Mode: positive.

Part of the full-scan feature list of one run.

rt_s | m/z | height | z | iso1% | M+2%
4 | 102.015 | 1.4e1 | - | - | -
7 | 195.909 | 1.2e1 | - | - | -
11 | 102.018 | 1.4e1 | - | - | -
13 | 118.946 | 1.8e1 | - | - | -
13 | 112.963 | 1.6e1 | - | - | -
14 | 143.964 | 2.1e1 | - | - | -
15 | 145.933 | 2.0e1 | - | - | -
16 | 139.967 | 1.4e1 | - | - | -
17 | 135.952 | 1.2e1 | - | - | -
18 | 113.965 | 4.1e1 | - | - | -
19 | 186.952 | 2.2e1 | - | - | -
23 | 143.960 | 2.6e1 | - | - | -
24 | 139.968 | 1.5e1 | - | - | -
25 | 117.937 | 2.7e1 | - | - | -
27 | 135.947 | 1.4e1 | - | - | -
27 | 118.946 | 1.5e1 | - | - | -
28 | 158.006 | 1.9e1 | - | - | -
29 | 186.957 | 2.9e1 | - | - | -
30 | 143.963 | 2.4e1 | - | - | -
30 | 102.021 | 1.6e1 | - | - | -
31 | 142.960 | 1.3e1 | - | - | -
33 | 128.957 | 4.4e1 | - | - | -
33 | 158.000 | 1.8e1 | - | - | -
34 | 145.936 | 3.2e1 | - | - | -
36 | 118.942 | 1.3e1 | - | - | -
37 | 158.004 | 1.8e1 | - | - | -
37 | 139.967 | 1.3e1 | - | - | -
38 | 113.969 | 5.2e1 | - | - | -
39 | 117.940 | 1.9e1 | - | - | -
41 | 146.165 | 4.3e1 | - | - | -
42 | 296.929 | 6.9e1 | - | - | -
42 | 100.030 | 6.1e1 | - | - | -
42 | 610.841 | 5.8e1 | - | - | -
42 | 133.002 | 3.9e1 | - | - | -
42 | 152.037 | 2.8e1 | - | - | -
42 | 678.767 | 1.9e1 | - | - | -
42 | 102.029 | 1.8e1 | - | - | -
42 | 186.951 | 1.5e1 | - | - | -
43 | 555.818 | 7.2e1 | - | - | -
43 | 612.842 | 7.1e1 | - | - | -
